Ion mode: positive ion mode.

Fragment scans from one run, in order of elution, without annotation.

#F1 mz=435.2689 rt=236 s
89.056 : 2
101.091 : 2
121.102 : 2
133.082 : 3
139.112 : 3
151.076 : 2
152.071 : 2
158.083 : 2
167.071 : 2
177.112 : 3
181.049 : 2
205.123 : 2
207.098 : 2
207.136 : 2
213.110 : 3
227.127 : 4
237.115 : 2
245.141 : 2
245.179 : 2
246.147 : 4
251.122 : 2
260.124 : 2
269.157 : 2
277.107 : 2
291.113 : 2
319.148 : 8
327.149 : 2
328.163 : 3
337.198 : 2
377.234 : 4
383.200 : 2
401.221 : 4
417.255 : 4
433.184 : 4
433.254 : 28
435.271 : 100

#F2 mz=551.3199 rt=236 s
80.054 : 5
87.042 : 5
89.057 : 27
90.060 : 4
117.090 : 6
124.079 : 5
131.067 : 7
133.085 : 45
135.081 : 4
146.091 : 5
147.100 : 7
166.088 : 8
175.100 : 5
177.111 : 21
184.068 : 6
188.102 : 13
191.131 : 6
194.125 : 4
199.122 : 8
202.123 : 4
221.136 : 7
232.130 : 9
243.152 : 4
279.180 : 5
307.178 : 5
457.172 : 4
481.268 : 4
491.299 : 4
519.325 : 4
534.282 : 4
548.253 : 4
548.317 : 17
549.200 : 5
549.257 : 8
549.309 : 38
551.321 : 100

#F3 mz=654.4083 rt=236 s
89.057 : 35
103.074 : 14
111.076 : 13
133.087 : 35
144.066 : 13
157.083 : 16
165.090 : 14
177.112 : 22
184.073 : 32
199.093 : 17
199.135 : 17
206.129 : 17
209.126 : 16
221.132 : 30
235.154 : 19
242.118 : 16
243.154 : 23
245.082 : 13
281.786 : 19
303.133 : 13
337.127 : 16
395.247 : 13
435.223 : 13
441.201 : 15
457.164 : 16
469.172 : 19
535.296 : 13
557.810 : 13
567.570 : 15
610.806 : 13
627.360 : 15
641.419 : 15
651.371 : 100
651.426 : 16
651.903 : 41
652.380 : 43

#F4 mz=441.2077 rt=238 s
83.084 : 4
87.062 : 3
89.056 : 5
97.063 : 3
99.040 : 5
113.056 : 4
121.100 : 4
127.137 : 4
132.090 : 3
133.081 : 6
151.116 : 3
165.127 : 3
171.103 : 5
182.074 : 3
193.121 : 4
198.143 : 3
211.115 : 4
242.000 : 3
245.063 : 3
252.085 : 3
265.136 : 4
268.096 : 3
280.070 : 3
285.014 : 5
311.218 : 4
343.215 : 3
359.162 : 8
396.214 : 3
405.233 : 4
407.251 : 3
408.238 : 4
424.280 : 4
439.182 : 3
439.230 : 7
439.275 : 4
441.207 : 100

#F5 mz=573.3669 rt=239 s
80.056 : 11
87.044 : 17
89.057 : 57
101.057 : 15
102.065 : 25
107.083 : 8
109.071 : 7
113.058 : 9
115.074 : 11
124.077 : 15
125.100 : 7
133.083 : 100
146.093 : 8
155.098 : 10
167.104 : 17
177.111 : 27
180.090 : 7
185.104 : 7
187.094 : 11
188.105 : 14
194.159 : 7
199.059 : 10
199.127 : 10
206.776 : 10
210.118 : 8
221.148 : 24
243.154 : 14
251.091 : 7
289.091 : 8
303.164 : 9
309.189 : 8
346.700 : 8
562.272 : 8
570.329 : 34
571.276 : 15
571.318 : 24

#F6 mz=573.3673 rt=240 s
85.060 : 11
87.038 : 18
89.056 : 51
115.073 : 16
117.089 : 22
118.081 : 12
124.080 : 13
131.080 : 10
133.085 : 100
143.091 : 12
144.079 : 29
157.016 : 10
166.088 : 16
177.111 : 78
180.072 : 13
184.072 : 12
184.121 : 13
189.142 : 10
190.118 : 13
191.127 : 10
201.156 : 14
208.103 : 10
210.113 : 22
221.143 : 12
265.179 : 12
267.153 : 12
307.193 : 13
323.212 : 12
333.168 : 10
333.193 : 11
369.188 : 11
517.322 : 13
562.258 : 10
570.325 : 13
570.852 : 16
571.285 : 19

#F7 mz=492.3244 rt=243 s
79.045 : 31
87.038 : 35
89.057 : 87
111.042 : 31
133.085 : 73
145.098 : 40
153.105 : 44
191.129 : 46
195.103 : 40
213.109 : 44
221.138 : 37
227.126 : 85
228.123 : 35
232.127 : 36
245.138 : 100
283.151 : 65
283.180 : 34
285.171 : 31
301.165 : 93
315.142 : 33
317.168 : 37
323.208 : 38
325.169 : 53
335.185 : 59
337.204 : 33
393.241 : 46
403.203 : 40
451.242 : 31
454.309 : 39
471.242 : 49
472.269 : 37
489.237 : 56
489.272 : 74
489.300 : 98
490.253 : 32
490.301 : 63

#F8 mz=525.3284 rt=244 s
89.057 : 100
102.064 : 25
109.078 : 14
117.093 : 17
124.078 : 45
131.069 : 16
133.084 : 87
135.078 : 19
144.077 : 23
146.093 : 34
149.092 : 13
155.099 : 34
166.085 : 24
168.107 : 13
173.096 : 21
173.119 : 11
175.112 : 11
177.109 : 47
178.112 : 14
179.105 : 13
188.092 : 15
188.115 : 23
195.094 : 13
209.126 : 14
213.107 : 12
221.116 : 11
221.138 : 15
224.134 : 12
233.068 : 12
235.153 : 18
243.148 : 23
365.159 : 12
505.327 : 13
522.271 : 15
522.323 : 37
523.290 : 73

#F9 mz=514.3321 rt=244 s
80.053 : 35
81.030 : 24
89.058 : 82
102.068 : 28
106.086 : 25
121.063 : 25
124.077 : 44
133.083 : 100
143.104 : 31
151.070 : 32
155.095 : 45
161.096 : 53
163.112 : 25
177.114 : 48
183.109 : 30
191.126 : 27
195.112 : 25
211.188 : 29
215.141 : 27
223.131 : 40
233.058 : 27
316.202 : 25
323.198 : 27
371.241 : 30
373.224 : 25
427.187 : 27
432.723 : 32
437.278 : 24
461.288 : 40
481.280 : 27
497.347 : 27
498.300 : 25
511.261 : 54
511.783 : 31
512.245 : 60
512.292 : 65

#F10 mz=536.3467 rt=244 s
87.041 : 20
89.056 : 42
103.073 : 18
104.104 : 15
109.098 : 13
117.088 : 22
125.095 : 20
127.038 : 14
133.084 : 75
166.087 : 32
170.998 : 13
177.112 : 45
184.127 : 15
199.128 : 16
200.124 : 15
205.084 : 13
206.132 : 18
210.115 : 24
221.136 : 36
231.071 : 20
235.140 : 14
267.144 : 16
277.141 : 18
282.159 : 14
298.167 : 22
303.903 : 14
309.163 : 14
335.177 : 16
419.232 : 27
512.728 : 15
517.319 : 15
519.324 : 20
533.313 : 100
533.808 : 33
534.274 : 30
534.313 : 27

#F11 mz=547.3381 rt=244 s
87.041 : 62
103.036 : 30
111.078 : 29
115.075 : 57
117.084 : 27
133.084 : 40
145.096 : 34
165.087 : 29
168.109 : 27
184.074 : 30
187.116 : 38
197.120 : 28
202.109 : 46
228.148 : 35
235.068 : 31
245.148 : 30
272.156 : 31
284.184 : 30
291.191 : 38
293.177 : 38
313.128 : 32
331.190 : 29
335.183 : 37
349.191 : 49
358.196 : 27
377.180 : 29
491.255 : 36
497.294 : 65
509.319 : 40
513.303 : 50
515.262 : 34
522.286 : 34
529.308 : 29
544.307 : 33
544.651 : 32
545.313 : 100

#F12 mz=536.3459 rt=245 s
80.052 : 26
87.042 : 14
89.056 : 80
90.061 : 10
93.067 : 9
102.068 : 31
103.075 : 10
109.072 : 9
111.041 : 11
115.072 : 10
124.079 : 32
133.083 : 77
146.092 : 22
168.107 : 17
169.083 : 12
177.109 : 27
189.113 : 10
198.139 : 10
217.127 : 9
221.136 : 17
233.119 : 9
235.130 : 10
251.117 : 9
259.093 : 9
265.161 : 9
267.120 : 10
273.179 : 9
295.168 : 13
476.264 : 12
477.244 : 9
517.286 : 10
519.333 : 15
533.311 : 100
533.792 : 9
533.816 : 10
534.311 : 29

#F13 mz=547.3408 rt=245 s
102.063 : 19
109.073 : 17
121.064 : 26
124.079 : 24
133.085 : 100
166.089 : 44
177.110 : 38
180.108 : 17
195.106 : 27
201.114 : 17
204.772 : 18
210.121 : 22
221.130 : 26
226.152 : 18
227.133 : 24
229.160 : 20
232.124 : 24
268.180 : 18
269.151 : 18
273.147 : 17
275.160 : 26
333.160 : 20
338.170 : 17
373.222 : 18
375.199 : 19
391.214 : 17
512.275 : 20
520.306 : 17
533.294 : 19
534.360 : 17
544.309 : 23
544.817 : 18
545.267 : 25
545.308 : 28
545.348 : 34

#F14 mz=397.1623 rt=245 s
79.052 : 7
97.063 : 15
99.040 : 13
123.043 : 10
125.098 : 15
128.059 : 7
131.074 : 8
136.085 : 8
141.175 : 8
143.088 : 8
147.118 : 24
151.037 : 9
163.038 : 28
163.112 : 9
175.040 : 100
185.129 : 8
189.058 : 18
189.166 : 8
193.093 : 7
238.123 : 8
245.070 : 7
245.118 : 88
261.110 : 8
267.143 : 8
279.132 : 8
283.209 : 8
284.176 : 8
303.098 : 7
323.233 : 10
327.082 : 23
359.243 : 12
361.252 : 10
377.234 : 8
395.193 : 21
395.276 : 10
397.163 : 81

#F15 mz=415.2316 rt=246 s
83.078 : 4
97.060 : 4
97.100 : 8
111.075 : 5
116.083 : 4
119.051 : 6
120.082 : 4
121.105 : 6
125.094 : 29
130.066 : 4
155.107 : 7
159.119 : 5
171.100 : 24
189.112 : 6
191.072 : 4
202.130 : 5
224.049 : 4
225.089 : 4
227.130 : 5
232.123 : 4
235.027 : 4
243.035 : 4
251.194 : 5
253.113 : 5
263.087 : 4
267.117 : 4
278.242 : 4
325.169 : 4
350.209 : 4
379.251 : 7
381.250 : 8
397.233 : 10
399.198 : 5
413.174 : 4
413.246 : 6
415.231 : 100

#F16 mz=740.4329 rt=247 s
107.043 : 7
120.091 : 9
123.073 : 9
125.000 : 8
163.114 : 7
169.046 : 7
184.072 : 100
185.076 : 18
189.042 : 7
209.042 : 7
264.164 : 8
266.144 : 8
311.184 : 7
316.135 : 7
385.133 : 7
428.258 : 8
441.188 : 9
455.229 : 30
456.214 : 8
457.201 : 7
459.268 : 7
471.187 : 18
472.173 : 10
514.331 : 9
582.303 : 11
622.337 : 7
625.280 : 7
718.386 : 7
725.431 : 7
725.956 : 7
737.365 : 7
737.406 : 12
737.454 : 11
738.395 : 11
738.446 : 8
740.443 : 50

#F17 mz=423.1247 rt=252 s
79.048 : 8
108.044 : 11
130.014 : 7
131.087 : 13
133.103 : 8
139.110 : 34
156.012 : 48
163.141 : 9
165.088 : 7
175.064 : 8
205.119 : 6
207.135 : 8
217.098 : 10
219.111 : 7
230.148 : 7
235.093 : 7
235.132 : 17
242.211 : 7
245.067 : 7
252.185 : 8
260.122 : 11
268.118 : 8
271.200 : 8
273.112 : 9
285.020 : 100
287.024 : 21
295.200 : 7
298.136 : 8
327.191 : 9
385.221 : 10
407.251 : 8
412.218 : 8
420.251 : 12
421.218 : 17
421.258 : 42
423.122 : 48

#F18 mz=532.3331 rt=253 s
89.058 : 65
95.048 : 30
101.060 : 34
117.088 : 33
125.092 : 36
127.072 : 30
133.084 : 100
141.097 : 32
161.094 : 32
177.123 : 39
183.099 : 35
193.118 : 36
221.107 : 30
221.143 : 37
224.128 : 53
229.178 : 30
233.173 : 29
251.126 : 36
267.165 : 30
275.163 : 45
297.187 : 30
333.166 : 39
335.204 : 49
386.198 : 33
387.212 : 68
393.220 : 33
435.241 : 39
468.690 : 32
477.312 : 29
495.319 : 40
515.298 : 31
517.272 : 33
524.316 : 34
529.285 : 75
529.833 : 37
530.301 : 64

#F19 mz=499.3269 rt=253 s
87.036 : 54
89.057 : 63
99.045 : 34
101.060 : 69
115.040 : 40
116.081 : 34
119.088 : 33
133.092 : 44
149.134 : 65
151.082 : 65
151.111 : 33
153.089 : 55
195.122 : 53
245.088 : 36
253.134 : 42
257.158 : 44
267.172 : 42
273.163 : 37
275.139 : 70
285.159 : 44
288.133 : 38
310.132 : 54
319.194 : 54
339.107 : 34
343.151 : 38
417.173 : 36
421.979 : 40
425.197 : 49
437.249 : 38
465.217 : 35
479.194 : 35
496.303 : 59
496.730 : 51
497.232 : 37
497.281 : 100
497.337 : 63

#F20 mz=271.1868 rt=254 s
81.059 : 15
83.081 : 10
84.958 : 5
95.047 : 8
110.070 : 6
111.111 : 6
122.106 : 8
127.104 : 10
133.103 : 7
142.063 : 7
143.098 : 6
149.131 : 7
155.084 : 5
171.118 : 5
176.149 : 17
180.080 : 13
180.118 : 6
181.119 : 5
184.998 : 7
197.095 : 11
215.175 : 8
229.171 : 9
233.187 : 5
237.082 : 7
237.153 : 6
241.104 : 6
243.113 : 11
253.215 : 13
255.179 : 9
269.066 : 7
269.113 : 7
271.185 : 100

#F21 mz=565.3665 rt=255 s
89.061 : 11
97.063 : 11
101.057 : 9
103.077 : 7
133.084 : 26
144.075 : 12
147.102 : 10
163.075 : 7
166.088 : 8
173.117 : 13
175.096 : 10
177.114 : 11
191.117 : 14
193.105 : 10
195.095 : 9
227.121 : 10
235.128 : 9
254.132 : 8
259.138 : 10
283.077 : 8
321.128 : 8
325.157 : 12
349.169 : 8
374.212 : 11
387.236 : 10
395.234 : 10
458.306 : 7
526.268 : 8
545.322 : 7
548.354 : 7
562.338 : 20
562.830 : 8
562.974 : 10
563.323 : 65
563.353 : 76
565.361 : 100

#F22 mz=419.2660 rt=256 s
85.063 : 8
121.068 : 8
133.083 : 10
139.110 : 9
143.050 : 8
145.102 : 11
157.128 : 7
171.103 : 9
177.111 : 9
185.127 : 9
195.138 : 9
205.018 : 7
213.138 : 7
215.139 : 8
217.140 : 20
227.131 : 16
231.163 : 16
241.159 : 10
245.122 : 7
245.143 : 8
250.151 : 7
259.157 : 19
260.161 : 10
301.222 : 9
307.186 : 8
317.217 : 7
359.218 : 9
383.192 : 10
383.246 : 19
385.220 : 7
399.242 : 13
401.255 : 100
402.257 : 20
403.264 : 10
417.221 : 31
417.259 : 48

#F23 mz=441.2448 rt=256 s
89.058 : 13
95.058 : 8
97.091 : 9
101.056 : 10
127.074 : 14
151.096 : 9
153.057 : 9
182.032 : 8
207.136 : 9
227.128 : 18
234.021 : 7
243.139 : 8
253.147 : 8
277.151 : 10
278.158 : 9
283.176 : 8
284.923 : 8
287.066 : 9
304.165 : 9
308.156 : 11
325.162 : 9
339.126 : 7
367.202 : 8
380.239 : 13
380.275 : 9
388.681 : 10
389.205 : 8
393.199 : 8
407.239 : 9
408.236 : 12
409.251 : 8
423.128 : 15
425.225 : 9
430.673 : 7
439.229 : 28
441.248 : 100

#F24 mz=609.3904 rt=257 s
89.057 : 31
133.085 : 67
146.084 : 18
147.096 : 19
168.108 : 19
173.116 : 19
177.093 : 28
177.109 : 25
220.115 : 17
222.145 : 22
231.138 : 34
233.135 : 19
234.082 : 17
245.136 : 18
249.138 : 18
250.159 : 25
302.168 : 19
323.178 : 25
331.225 : 17
349.196 : 22
353.239 : 19
361.248 : 33
383.213 : 21
395.242 : 17
405.200 : 17
409.211 : 25
470.215 : 20
553.358 : 18
557.348 : 17
589.284 : 22
589.342 : 22
606.300 : 31
606.353 : 53
607.268 : 23
607.311 : 70
607.355 : 100

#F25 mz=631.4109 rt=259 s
83.048 : 47
89.059 : 46
133.083 : 100
149.116 : 32
167.109 : 34
171.117 : 31
173.116 : 60
177.113 : 57
189.113 : 37
199.125 : 40
221.089 : 28
225.035 : 28
227.161 : 43
231.124 : 34
238.138 : 32
257.156 : 28
271.155 : 31
287.052 : 31
291.157 : 30
308.198 : 34
315.162 : 34
351.207 : 42
359.191 : 77
377.233 : 37
433.255 : 35
434.220 : 37
441.280 : 31
478.255 : 32
539.262 : 33
556.025 : 31
572.159 : 35
597.339 : 37
628.329 : 48
628.360 : 65
629.351 : 89
629.706 : 57

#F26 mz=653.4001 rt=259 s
89.058 : 16
115.080 : 16
133.083 : 46
143.105 : 20
145.101 : 17
151.074 : 16
159.069 : 16
177.108 : 24
190.067 : 15
207.100 : 17
210.116 : 17
225.120 : 16
239.133 : 23
249.150 : 15
265.147 : 20
267.165 : 27
273.157 : 16
293.199 : 26
327.141 : 16
335.179 : 25
339.138 : 19
367.175 : 17
392.231 : 15
397.192 : 16
448.248 : 18
490.250 : 22
495.283 : 22
497.231 : 19
508.283 : 17
605.304 : 19
611.307 : 17
633.356 : 23
647.343 : 16
650.367 : 44
650.902 : 26
651.371 : 100

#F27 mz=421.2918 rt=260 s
83.045 : 5
87.040 : 7
89.054 : 10
103.073 : 6
123.079 : 6
137.093 : 5
145.103 : 6
151.073 : 8
155.097 : 5
155.146 : 4
157.090 : 7
166.061 : 6
177.123 : 15
189.117 : 5
190.122 : 6
191.102 : 5
207.100 : 8
261.144 : 10
267.120 : 6
269.066 : 5
269.223 : 5
272.224 : 6
291.161 : 5
295.133 : 7
297.121 : 5
301.112 : 5
361.227 : 13
362.236 : 5
372.048 : 5
387.308 : 6
393.226 : 5
403.282 : 14
405.291 : 6
419.239 : 85
419.276 : 45
421.291 : 100

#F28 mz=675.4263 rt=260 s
103.077 : 47
133.083 : 100
163.106 : 41
177.110 : 70
182.053 : 48
184.067 : 56
184.125 : 55
188.084 : 49
191.099 : 40
208.123 : 44
209.116 : 41
235.117 : 44
247.156 : 51
255.147 : 47
257.168 : 44
265.169 : 41
277.147 : 73
317.656 : 48
347.186 : 44
361.195 : 47
366.103 : 51
367.158 : 64
381.079 : 40
381.194 : 45
399.241 : 40
421.231 : 40
429.250 : 78
438.258 : 40
459.254 : 47
480.246 : 40
496.208 : 42
670.395 : 45
672.386 : 73
672.905 : 47
673.282 : 41
673.412 : 64

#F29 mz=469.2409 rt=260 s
75.042 : 11
83.082 : 11
87.041 : 9
97.097 : 14
125.095 : 19
133.086 : 36
161.088 : 10
171.100 : 10
191.105 : 12
199.108 : 9
231.145 : 9
232.110 : 9
243.155 : 8
245.140 : 11
249.155 : 10
259.114 : 8
267.158 : 12
277.178 : 8
299.200 : 14
302.167 : 10
315.166 : 9
327.220 : 9
333.179 : 8
333.668 : 8
393.239 : 9
407.253 : 9
411.182 : 10
417.296 : 14
433.264 : 10
449.217 : 11
449.293 : 16
451.230 : 10
466.277 : 12
467.224 : 26
467.265 : 51
469.243 : 100

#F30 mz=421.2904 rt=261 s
101.060 : 5
102.089 : 4
109.042 : 4
123.041 : 4
137.093 : 6
169.017 : 4
181.088 : 5
183.100 : 6
185.045 : 4
187.125 : 4
191.098 : 5
191.136 : 4
197.121 : 4
231.098 : 4
235.145 : 6
249.140 : 8
267.119 : 4
277.130 : 4
283.162 : 6
305.131 : 4
329.117 : 5
338.141 : 6
345.208 : 6
363.209 : 7
377.169 : 4
378.206 : 4
378.251 : 5
386.228 : 6
401.258 : 5
403.252 : 4
404.266 : 5
415.147 : 4
419.243 : 43
419.274 : 43
419.328 : 6
421.291 : 100

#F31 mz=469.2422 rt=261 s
83.090 : 8
89.057 : 6
91.053 : 7
95.084 : 18
97.088 : 7
102.064 : 6
151.109 : 7
154.096 : 7
159.080 : 6
184.060 : 5
197.084 : 5
200.819 : 6
205.143 : 6
207.123 : 6
209.117 : 6
213.080 : 6
213.118 : 7
233.126 : 6
234.189 : 7
247.136 : 5
268.166 : 7
307.152 : 6
309.159 : 7
330.125 : 6
376.204 : 6
378.172 : 6
430.266 : 7
431.231 : 8
433.244 : 6
435.318 : 7
445.240 : 6
455.257 : 7
466.258 : 11
467.223 : 12
467.258 : 23
469.243 : 100

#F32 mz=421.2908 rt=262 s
80.947 : 5
121.101 : 5
124.045 : 6
128.076 : 5
153.092 : 11
155.977 : 6
161.145 : 6
163.077 : 5
165.087 : 6
181.053 : 5
199.131 : 9
209.040 : 6
226.125 : 6
227.130 : 7
230.102 : 5
233.117 : 7
236.125 : 5
245.082 : 6
246.067 : 6
247.062 : 5
251.162 : 8
256.135 : 5
271.068 : 5
303.159 : 6
304.089 : 5
307.160 : 7
319.188 : 5
320.152 : 6
325.135 : 6
367.843 : 6
401.219 : 6
403.277 : 6
404.276 : 10
419.237 : 33
419.279 : 70
421.290 : 100

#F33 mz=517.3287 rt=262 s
95.084 : 39
99.045 : 24
103.070 : 36
133.084 : 100
135.069 : 35
145.078 : 26
146.067 : 26
148.102 : 24
149.092 : 45
167.107 : 29
173.111 : 27
173.132 : 26
189.100 : 29
194.104 : 27
195.114 : 46
207.140 : 41
227.128 : 24
273.145 : 26
275.151 : 26
307.150 : 36
317.159 : 29
319.152 : 27
331.159 : 35
335.192 : 29
399.263 : 30
412.062 : 29
441.179 : 32
455.314 : 29
461.258 : 46
462.320 : 33
492.281 : 32
501.273 : 48
501.320 : 62
509.839 : 31
515.264 : 49
515.292 : 79

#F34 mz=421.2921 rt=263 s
79.052 : 4
95.084 : 3
101.058 : 4
131.092 : 5
150.098 : 5
153.092 : 8
165.122 : 5
177.123 : 3
191.124 : 4
205.164 : 4
213.110 : 5
225.047 : 3
228.977 : 4
235.134 : 4
243.102 : 3
243.128 : 4
249.150 : 5
251.056 : 4
285.034 : 4
289.156 : 4
333.176 : 4
361.226 : 6
365.196 : 4
367.177 : 3
399.130 : 4
400.245 : 4
402.174 : 3
403.279 : 5
405.239 : 4
405.284 : 3
415.251 : 6
418.070 : 3
419.120 : 5
419.238 : 49
419.271 : 32
421.290 : 100

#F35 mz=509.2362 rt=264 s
89.056 : 12
99.042 : 11
111.078 : 10
117.095 : 9
124.074 : 12
133.084 : 22
133.102 : 20
142.089 : 8
143.108 : 14
145.107 : 9
155.100 : 10
174.115 : 12
177.105 : 12
182.119 : 9
188.095 : 9
192.785 : 12
203.115 : 10
211.128 : 11
222.141 : 13
224.053 : 12
245.146 : 12
248.132 : 10
253.182 : 10
259.076 : 12
265.056 : 9
280.212 : 10
389.223 : 9
407.257 : 10
433.258 : 11
435.269 : 12
491.254 : 15
506.290 : 28
506.808 : 15
507.260 : 58
507.292 : 69
509.234 : 100

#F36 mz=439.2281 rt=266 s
77.062 : 5
83.055 : 5
95.093 : 7
121.091 : 5
131.075 : 6
137.059 : 5
138.027 : 5
141.074 : 5
151.109 : 6
153.114 : 5
163.149 : 5
173.079 : 8
189.122 : 5
194.025 : 5
243.121 : 5
251.129 : 6
262.156 : 5
264.149 : 5
268.149 : 5
294.116 : 12
307.130 : 5
312.129 : 7
320.191 : 6
331.176 : 5
333.180 : 6
342.655 : 5
351.172 : 5
357.185 : 6
399.078 : 6
419.256 : 6
421.259 : 7
423.125 : 5
436.275 : 14
437.216 : 11
437.274 : 12
439.231 : 100

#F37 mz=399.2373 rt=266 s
89.032 : 9
95.083 : 11
109.100 : 19
119.084 : 11
123.075 : 11
125.061 : 9
125.095 : 54
133.062 : 9
161.966 : 11
171.099 : 18
176.148 : 12
181.132 : 11
207.001 : 10
211.132 : 25
213.110 : 9
220.997 : 11
221.124 : 11
227.128 : 44
229.139 : 9
240.136 : 10
246.114 : 10
246.919 : 10
256.055 : 11
263.136 : 12
316.111 : 10
317.208 : 12
322.179 : 11
347.996 : 11
361.235 : 13
363.118 : 14
365.285 : 10
379.248 : 22
390.716 : 13
397.205 : 10
397.251 : 15
399.242 : 100

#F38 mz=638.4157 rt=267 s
89.055 : 25
115.071 : 12
133.084 : 26
133.113 : 11
135.118 : 10
153.049 : 14
154.108 : 11
173.101 : 11
177.112 : 19
182.058 : 11
211.131 : 13
225.153 : 11
227.163 : 15
245.137 : 11
253.141 : 14
259.158 : 22
265.167 : 11
287.201 : 13
291.204 : 16
316.100 : 12
319.694 : 14
326.379 : 13
331.129 : 14
335.225 : 12
337.229 : 13
349.191 : 12
380.246 : 14
461.264 : 11
463.266 : 12
525.943 : 13
545.808 : 11
555.203 : 11
635.307 : 16
635.376 : 100
635.901 : 14
636.380 : 67

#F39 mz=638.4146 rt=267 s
89.058 : 30
94.068 : 17
97.064 : 18
133.087 : 39
147.099 : 31
168.100 : 15
173.115 : 17
175.007 : 15
184.073 : 15
189.090 : 20
211.133 : 15
228.153 : 16
234.157 : 18
249.159 : 25
256.181 : 16
272.173 : 16
277.155 : 16
317.201 : 27
327.154 : 17
337.187 : 26
338.089 : 15
342.169 : 18
390.665 : 20
440.249 : 16
451.206 : 16
458.164 : 16
474.230 : 16
540.325 : 20
583.322 : 15
617.317 : 19
617.353 : 22
619.318 : 18
620.414 : 18
635.375 : 100
636.322 : 19
636.383 : 75

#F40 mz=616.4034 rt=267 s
89.058 : 20
115.076 : 19
149.949 : 23
177.112 : 24
185.951 : 19
221.135 : 20
225.930 : 36
227.128 : 22
227.932 : 45
229.920 : 44
245.937 : 32
247.931 : 34
250.914 : 32
267.941 : 35
269.938 : 64
274.908 : 20
287.947 : 48
289.947 : 24
290.919 : 24
291.941 : 44
329.959 : 22
331.953 : 40
349.961 : 33
369.180 : 19
393.968 : 40
411.985 : 30
413.966 : 47
415.972 : 27
455.989 : 52
475.996 : 40
477.990 : 36
540.009 : 100
558.016 : 60
613.326 : 97
614.324 : 46
614.384 : 22
